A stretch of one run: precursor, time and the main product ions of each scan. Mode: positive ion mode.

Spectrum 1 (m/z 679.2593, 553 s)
337.1081 479
338.1116 82
365.1399 999
366.1432 224
677.4645 44

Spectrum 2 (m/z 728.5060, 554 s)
99.0813 9
117.0930 30
157.1061 21
157.1222 13
175.1337 22
184.0746 9
186.1247 15
215.1488 10
233.1779 18
255.1579 8
313.2005 10
331.2138 15
339.2950 8
387.2419 7
389.2560 39
390.2611 8
447.2977 40
448.2943 8
505.3388 31
506.3475 12
563.3841 33
564.3832 12
621.4282 25
679.4630 21
680.4724 13
724.9766 14
725.4761 11
728.5073 999

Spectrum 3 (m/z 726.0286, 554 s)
99.0817 228
108.0865 115
115.0777 156
117.0930 794
157.1219 299
175.1345 745
186.1256 477
215.1467 150
233.1769 410
244.1652 120
291.2234 132
313.2026 323
331.2123 274
389.2554 680
390.2601 191
447.2985 999
448.2977 240
505.3447 680
506.3417 196
563.3831 664
564.3880 138
621.4231 432
622.4310 195
679.4719 482
680.4705 119
723.4033 697
724.4071 433
724.4727 471

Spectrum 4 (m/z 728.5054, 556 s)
115.0759 10
117.0917 43
157.1052 20
175.1363 22
184.0763 8
186.1250 17
233.1766 16
313.2000 13
331.2123 21
337.1078 33
371.2430 7
389.2548 39
390.2614 9
445.2809 10
447.2991 45
448.3018 12
503.3252 7
505.3383 37
506.3416 12
545.3802 7
563.3823 28
564.3839 13
621.4255 36
622.4343 7
679.4679 24
725.4896 12
726.5108 7
728.5068 999

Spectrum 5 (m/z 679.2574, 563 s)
184.0756 42
337.1083 472
338.1104 96
365.1392 999
366.1422 195
367.1458 48
677.4715 50

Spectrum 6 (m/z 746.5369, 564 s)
99.0807 103
115.0765 153
117.0916 561
157.1054 102
157.1263 173
175.1344 378
184.0749 999
186.1265 170
233.1761 211
313.2012 101
331.2099 99
371.2441 98
389.2560 328
390.2607 77
447.2970 360
448.2990 105
505.3402 363
506.3434 115
563.3847 290
603.5400 187
604.5396 57
621.4224 215
622.4266 96
679.4662 199
680.4765 78
737.5114 115
738.5121 93
743.5424 68

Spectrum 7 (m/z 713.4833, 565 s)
87.0461 42
99.0810 25
157.1233 31
175.1351 28
184.0733 23
200.1239 20
211.1702 26
262.2585 25
365.1401 17
417.2537 29
429.3717 21
447.3012 26
475.2896 17
505.3419 27
671.5364 31
672.0301 22
672.5078 21
673.0297 37
679.4738 21
680.5228 21
682.0423 19
690.4790 31
690.9873 26
710.4199 37
710.4890 23
711.4291 18
711.5385 89
713.4831 999

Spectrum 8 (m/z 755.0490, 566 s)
99.0815 191
115.0744 169
117.0920 999
157.1045 382
157.1244 256
175.1343 670
184.0755 430
186.1256 400
215.1488 206
233.1772 351
291.2194 181
313.2021 285
331.2162 243
371.2430 166
389.2530 779
390.2583 221
447.2982 880
448.3000 243
505.3399 783
506.3433 188
563.3821 648
564.3869 193
621.4219 636
679.4691 544
680.4677 188
737.5092 364
738.5128 164
751.5256 203

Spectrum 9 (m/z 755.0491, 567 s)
99.0808 254
115.0759 199
117.0916 999
157.1049 372
157.1212 268
175.1344 824
184.0745 362
186.1259 455
215.1475 258
233.1779 438
273.1908 139
313.2018 234
331.2133 328
371.2430 230
389.2542 629
390.2581 153
447.2947 937
448.3005 189
505.3373 720
506.3425 283
561.3658 169
563.3801 590
564.3878 171
621.4228 659
622.4252 268
679.4664 563
680.4718 247
737.5073 334

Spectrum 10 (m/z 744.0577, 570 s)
81.0324 114
99.0811 139
108.0870 147
115.0763 657
117.0928 517
157.1048 202
157.1231 190
175.1343 500
184.0748 999
233.1771 352
313.2006 192
331.2083 165
387.2383 199
389.2521 476
445.2787 204
447.2963 484
448.3017 141
503.3214 212
505.3364 502
561.3652 182
563.3832 315
603.5444 192
619.4117 155
621.4232 319
622.4255 105
679.4662 291
737.5074 252
742.5005 324

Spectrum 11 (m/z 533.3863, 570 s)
105.0712 7
249.1111 10
318.7920 6
336.8041 8
337.1111 10
354.8194 8
426.7986 12
531.3893 118
533.3866 999

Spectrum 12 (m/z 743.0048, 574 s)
87.0453 64
115.0762 39
157.1033 20
175.1355 43
184.0739 321
233.1777 32
359.2076 21
387.2317 22
389.2574 41
417.2499 25
447.3001 26
475.2963 25
503.3186 21
505.3453 28
533.3421 24
563.3842 41
603.5389 64
604.5425 34
621.4251 31
679.4714 31
719.5043 47
719.9979 42
737.5093 37
739.5195 25
739.5701 41
740.5847 68
741.4927 67
743.0053 999

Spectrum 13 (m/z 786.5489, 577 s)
117.0917 64
157.1048 25
157.1214 20
175.1346 44
184.0748 406
185.0782 26
186.1267 32
233.1770 29
389.2561 40
447.2960 63
505.3399 46
563.3801 46
621.4253 49
622.4283 17
679.4612 42
680.4749 18
737.5060 27
786.5486 999

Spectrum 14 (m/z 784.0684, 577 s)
99.0810 120
108.0869 73
115.0763 87
117.0912 386
157.1050 142
157.1232 149
175.1343 290
184.0748 999
186.1258 159
215.1470 60
233.1775 164
291.2182 44
313.2013 87
331.2130 71
389.2546 163
390.2629 48
447.2976 272
448.3008 58
505.3399 240
506.3431 73
563.3804 256
564.3877 91
621.4221 201
622.4269 81
679.4694 186
680.4678 66
737.5070 111
738.5146 57

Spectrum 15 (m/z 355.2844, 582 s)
354.4129 448
355.2837 999
355.4129 141

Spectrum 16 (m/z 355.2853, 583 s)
354.4117 540
355.2851 999
355.3747 45
355.4148 136

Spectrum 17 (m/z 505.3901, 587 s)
324.3311 26
337.1118 28
503.3515 44
505.3906 999

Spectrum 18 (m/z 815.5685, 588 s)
81.0327 16
115.0752 16
117.0915 49
157.1036 31
157.1222 21
175.1340 41
184.0730 34
186.1263 37
215.1467 23
233.1762 24
244.1674 17
313.2006 16
331.2097 23
371.2461 19
389.2526 57
447.2969 55
505.3388 53
563.3820 63
564.3846 20
619.4106 16
621.4224 47
622.4259 20
679.4647 41
680.4640 22
737.5063 30
738.5134 17
795.5477 23
815.5681 999

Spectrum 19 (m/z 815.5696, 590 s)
99.0806 14
115.0757 19
117.0920 49
157.1057 33
157.1224 24
175.1341 38
186.1259 34
215.1472 15
233.1762 20
244.1679 16
313.2030 12
331.2109 15
389.2540 53
447.2951 62
448.3022 21
505.3377 64
506.3412 13
563.3832 53
564.3850 22
621.4210 56
622.4297 16
679.4675 43
680.4712 20
737.5099 35
738.5107 13
795.5533 29
796.5565 11
815.5689 999

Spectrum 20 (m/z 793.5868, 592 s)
87.0451 320
99.0810 300
108.0868 781
115.0760 517
117.0921 999
118.0935 118
137.1071 281
157.1241 639
166.1292 169
175.1343 869
184.0748 349
185.0817 78
186.1285 87
233.1767 495
291.2195 177
309.2268 126
351.2306 79
367.2722 104
409.2701 107
425.3135 82
438.2965 145
447.2964 88
467.3103 128
496.3341 96
554.8783 83
563.3772 85
679.4633 97
737.5049 110

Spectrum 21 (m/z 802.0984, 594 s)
99.0809 196
108.0869 125
115.0764 301
117.0924 552
157.1044 145
157.1240 268
175.1338 366
186.1263 157
233.1775 263
313.1989 99
331.2133 114
371.2455 92
389.2535 366
445.2832 150
447.2946 523
505.3405 367
563.3824 399
564.3835 120
619.4084 102
621.4227 413
622.4278 97
677.4476 100
679.4650 376
737.5069 235
738.5129 128
795.5491 188
796.5480 112
800.5428 999

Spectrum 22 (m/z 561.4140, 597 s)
249.1087 33
282.2841 30
310.3150 30
337.1043 28
559.4071 82
559.5162 33
561.4160 999

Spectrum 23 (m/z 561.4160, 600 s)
249.1093 15
275.1294 27
282.2803 15
389.2600 13
438.2940 16
559.4186 25
561.4173 999

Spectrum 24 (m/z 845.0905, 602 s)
99.0806 18
115.0772 26
116.0804 13
117.0918 67
157.1030 33
157.1234 28
175.1331 40
186.1252 44
233.1765 34
244.1669 16
331.2122 20
389.2522 48
447.2963 82
505.3344 53
506.3426 24
563.3815 64
564.3911 17
621.4218 42
622.4234 23
679.4672 48
680.4665 25
737.5063 45
738.5066 19
795.5562 31
796.5588 13
843.5192 13
843.5826 111
845.0901 999

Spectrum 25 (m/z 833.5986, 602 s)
87.0442 198
99.0826 232
108.0877 194
115.0757 436
117.0909 999
137.1096 161
157.1047 406
157.1223 442
175.1343 784
186.1261 301
233.1778 554
291.2206 181
389.2556 631
445.2835 206
447.2956 650
505.3386 581
506.3436 293
563.3842 538
564.3823 163
619.4030 153
621.4225 646
622.4291 261
679.4629 581
680.4748 216
737.5074 419
738.5137 183
795.5496 395
830.5720 158

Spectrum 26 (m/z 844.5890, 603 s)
87.0434 14
99.0800 18
115.0764 15
117.0919 61
157.1048 21
157.1223 27
175.1335 33
186.1236 33
215.1463 24
233.1754 33
244.1686 16
313.1986 15
331.2139 24
389.2526 62
447.2945 72
448.2952 16
505.3399 68
563.3802 55
564.3868 21
621.4218 69
622.4258 18
679.4664 73
680.4670 25
737.5110 48
738.5144 24
795.5493 47
796.5519 16
844.5895 999

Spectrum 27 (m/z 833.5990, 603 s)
99.0812 321
108.0876 153
115.0764 431
117.0913 999
157.1069 243
157.1225 366
175.1333 776
186.1262 382
215.1470 183
233.1773 389
291.2187 202
313.2039 238
331.2089 214
389.2523 521
390.2544 164
445.2791 221
447.2978 751
503.3224 188
505.3415 505
506.3423 153
563.3773 412
564.3818 166
621.4233 492
679.4631 480
680.4696 233
737.5118 416
795.5493 311
830.0692 261

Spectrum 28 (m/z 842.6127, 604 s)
87.0446 181
99.0811 418
115.0750 464
117.0916 816
157.1053 599
175.1333 954
186.1251 539
215.1485 254
233.1771 539
244.1682 319
313.2017 196
331.2121 289
389.2541 599
390.2565 178
447.2973 999
448.2979 180
505.3392 980
506.3406 204
563.3798 916
564.3864 241
621.4222 728
622.4286 264
679.4628 698
680.4704 344
737.5089 721
738.5013 211
795.5462 534
796.5532 212

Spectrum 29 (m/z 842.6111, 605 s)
99.0808 275
115.0751 416
117.0916 812
157.1037 277
157.1242 353
175.1342 580
186.1256 496
215.1435 255
233.1760 385
244.1664 264
331.2148 328
389.2552 691
447.2955 999
503.3216 186
505.3409 778
506.3452 168
561.3621 156
563.3805 773
564.3842 231
619.3989 159
621.4202 887
622.4313 223
679.4661 678
680.4716 202
737.5099 654
738.5093 274
795.5483 440
796.5468 207

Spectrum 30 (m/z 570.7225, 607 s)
117.0931 42
133.0833 36
142.0709 35
155.0785 63
174.0718 139
175.0701 49
203.0878 59
209.0284 102
232.1158 73
233.1117 49
247.0489 67
249.0685 115
251.0607 35
261.1361 65
282.2784 36
291.1546 34
300.2891 37
305.0891 45
307.1057 83
313.1960 44
363.1316 35
365.1424 64
481.2360 67
563.3762 126
568.4873 56
570.7236 999

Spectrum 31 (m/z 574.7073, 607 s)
174.0736 335
175.0708 206
189.0086 190
203.0930 463
204.0940 168
209.0334 383
211.0277 173
247.0483 267
249.0654 535
251.0583 179
261.1117 273
262.1356 204
291.1891 159
305.0984 159
307.1079 318
337.1069 262
365.1457 550
366.1472 145
389.2544 150
423.1909 304
447.2969 436
505.3334 217
539.2711 148
563.3801 229
571.0602 276
571.3866 999
571.7223 773
572.0603 235

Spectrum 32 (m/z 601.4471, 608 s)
317.1749 961
318.1776 181
319.1808 46
411.3660 999
412.3681 365
413.3743 58
601.4475 255

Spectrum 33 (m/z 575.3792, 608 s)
117.0959 224
174.0764 578
191.0219 219
209.0326 246
211.0273 221
247.0480 213
291.1590 232
307.1062 304
337.1044 769
365.1447 562
423.1879 302
481.2387 302
505.3366 390
563.3766 266
564.3872 280
572.0402 471
573.3466 379
573.4131 999

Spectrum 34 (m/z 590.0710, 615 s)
155.0784 43
174.0747 75
175.0717 29
175.1343 26
203.0928 71
204.0928 43
207.0175 24
232.1167 39
247.0500 28
249.0661 58
261.1338 57
262.1335 26
305.0916 23
307.1091 40
313.2013 24
371.2396 22
389.2542 35
409.2702 32
447.2945 66
448.2993 26
483.2320 21
505.3391 40
506.3394 22
539.2762 29
563.3782 68
564.3782 29
587.4209 23
590.0698 999

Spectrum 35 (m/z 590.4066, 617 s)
117.0928 33
155.0811 27
174.0737 116
175.0709 35
203.0933 81
209.0322 33
232.1154 48
233.1120 35
247.0497 54
249.0651 87
251.0578 34
261.1347 28
305.0887 23
305.1778 25
307.1064 58
333.2060 72
365.1515 38
389.2522 62
409.2711 44
423.1848 31
438.2918 28
447.2960 69
448.3041 27
481.2283 28
505.3401 51
539.2772 45
563.3799 88
590.4059 999

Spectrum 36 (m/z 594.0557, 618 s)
155.0794 107
174.0728 306
175.0704 139
203.0949 183
204.0941 57
207.0177 122
209.0306 127
232.1163 147
247.0469 124
249.0607 150
251.0590 98
261.1346 88
289.0972 65
305.0903 75
307.1023 104
309.0961 80
365.1476 111
389.2518 149
423.1922 104
447.2958 112
481.2369 115
505.3313 117
539.2754 106
563.3767 216
590.4053 200
590.7386 999
591.0748 461
591.4048 142

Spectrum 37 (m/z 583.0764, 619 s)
117.0916 471
133.0875 231
174.0729 530
175.1339 454
313.1982 297
331.2136 299
351.2225 249
351.7335 238
371.2429 269
380.2479 297
380.7476 205
389.2507 426
390.2619 259
395.3660 241
409.2710 577
413.3865 220
429.2873 198
438.2914 343
445.2822 220
447.2933 999
448.3010 218
467.3086 377
496.3379 218
505.3404 605
506.3439 280
525.3472 264
558.0190 500
563.3804 248

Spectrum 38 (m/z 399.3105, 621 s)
115.9624 49
116.9736 37
117.9592 28
133.9742 26
144.1405 88
172.1721 68
200.1988 27
284.2954 55
396.4223 624
397.3277 25
397.4269 299
399.3105 999

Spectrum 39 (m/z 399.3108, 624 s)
116.9717 22
117.9598 26
133.9781 39
144.1366 87
163.0758 30
177.9826 28
396.4254 243
397.2913 45
397.4252 109
399.3102 999

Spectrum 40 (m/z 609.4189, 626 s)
99.0810 37
115.0755 22
117.0906 55
174.0729 68
175.0719 25
175.1335 39
203.0928 61
209.0326 38
232.1163 101
249.0652 44
261.1393 61
307.1063 36
313.2043 23
331.2179 33
365.1502 69
389.2540 85
409.2714 31
409.7745 35
438.2912 28
447.2954 83
448.2951 22
467.3160 46
481.2365 25
496.3361 25
505.3364 48
563.3836 64
564.3867 27
609.4153 999

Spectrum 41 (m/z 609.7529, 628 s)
117.0896 35
155.0805 52
174.0732 122
175.0718 52
175.1351 30
203.0933 84
204.0914 48
209.0340 43
232.1139 39
233.1139 52
247.0478 40
249.0631 63
251.0617 36
261.1356 46
307.1038 39
365.1453 47
389.2548 47
409.2717 38
423.1897 40
438.2912 37
447.2942 88
481.2308 47
505.3395 133
539.2740 55
563.3788 64
564.3823 34
597.3187 35
609.7525 999

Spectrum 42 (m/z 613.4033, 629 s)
99.0815 67
117.0912 70
174.0722 270
175.0711 102
203.0938 211
207.0199 69
209.0334 163
232.1133 96
247.0487 100
249.0625 161
251.0566 107
261.1331 81
305.0892 126
307.1087 131
365.1472 151
367.1467 79
389.2482 68
423.1855 72
447.2967 108
505.3373 87
539.2777 70
563.3773 170
597.3176 106
609.7513 409
610.0852 999
610.4193 468
610.7537 178
611.0858 74

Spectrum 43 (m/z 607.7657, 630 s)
117.0922 350
155.0794 569
157.1033 280
174.0713 742
175.0708 337
203.0958 999
204.0942 469
232.1153 684
233.1131 327
233.1757 304
247.0489 277
249.0635 584
261.1336 827
307.1024 293
331.2140 320
371.2423 344
380.2453 449
389.2528 694
409.2732 462
438.2904 477
445.2785 297
447.2989 857
467.3135 497
505.3346 886
539.2746 305
563.3788 359
597.3190 349
605.4393 335

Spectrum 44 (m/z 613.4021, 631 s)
155.0792 76
174.0730 235
175.0710 124
203.0965 141
204.0909 77
209.0310 113
232.1173 158
233.1139 72
247.0487 136
249.0635 198
251.0612 85
261.1358 133
290.1609 79
305.0904 94
307.1044 135
365.1491 147
389.2555 85
423.1847 75
447.2979 109
481.2324 140
505.3386 125
539.2714 122
563.3812 132
599.3137 80
609.7505 442
610.0872 999
610.4199 436
610.7540 165

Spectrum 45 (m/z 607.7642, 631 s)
99.0827 234
117.0922 385
155.0794 382
174.0741 735
175.0720 232
175.1354 329
203.0941 735
204.0910 348
232.1142 748
233.1158 283
247.0502 223
249.0625 454
261.1345 305
290.1567 225
307.1048 221
342.2279 223
371.2474 255
380.2432 315
389.2532 717
409.2635 272
438.2897 457
438.7853 250
447.2933 999
467.3150 419
496.3303 237
505.3333 604
539.2792 253
563.3772 522

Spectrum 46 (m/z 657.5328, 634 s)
655.5615 18
657.5305 999

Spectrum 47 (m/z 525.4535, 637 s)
81.0738 16
201.0885 21
522.5962 121
523.5651 39
523.5973 47
525.4520 999

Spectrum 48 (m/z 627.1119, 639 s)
117.0914 64
157.1241 41
174.0728 48
203.0946 49
249.0634 41
261.1392 44
317.1743 124
389.2549 89
409.2721 76
438.2924 47
447.2949 76
496.3353 65
505.3377 94
542.0146 88
563.3817 115
621.4243 54
623.0389 127
623.9677 58
624.0367 999
625.0393 115
625.5034 106

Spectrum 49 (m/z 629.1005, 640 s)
117.0898 34
155.0791 33
174.0731 60
175.1332 34
203.0944 56
204.0921 47
232.1158 31
249.0603 34
261.1368 39
317.1740 168
371.2450 38
389.2534 72
409.2676 34
409.7731 38
438.2902 44
438.7934 49
447.2935 111
467.3122 43
467.8095 39
496.3320 40
496.8346 32
505.3395 97
506.3370 37
563.3790 75
564.3857 34
621.4245 76
622.4291 38
629.1007 999

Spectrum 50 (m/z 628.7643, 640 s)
115.0765 46
117.0913 45
155.0800 41
174.0729 55
175.0714 40
175.1346 50
203.0940 76
232.1164 65
233.1778 34
249.0607 35
261.1344 53
317.1756 191
380.2478 47
389.2526 79
409.2704 51
438.2921 63
438.7958 35
445.2767 38
447.2952 112
467.3106 80
496.3318 39
496.8383 36
505.3372 80
525.3514 38
563.3807 86
621.4220 98
625.5042 38
628.7646 999

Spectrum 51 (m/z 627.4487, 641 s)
87.0445 77
115.0764 62
117.0918 135
155.0786 95
174.0730 129
175.1340 82
203.0945 114
204.0916 68
232.1145 85
249.0665 85
261.1386 78
313.2009 60
317.1721 324
371.2415 84
380.2498 69
389.2546 165
409.2695 153
438.2893 114
447.2970 238
467.3104 92
496.3364 70
505.3371 184
542.0121 75
563.3790 137
621.4227 143
624.0372 999
625.0360 216
625.5067 127

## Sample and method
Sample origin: Homo sapiens
Instrument: maXis
Preparation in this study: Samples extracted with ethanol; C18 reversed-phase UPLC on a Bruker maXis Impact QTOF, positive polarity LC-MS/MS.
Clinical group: healthy late preterm infant
Material: oral cavity swab
Method: C18 RP-UPLC maXis Impact positive mode
Accession: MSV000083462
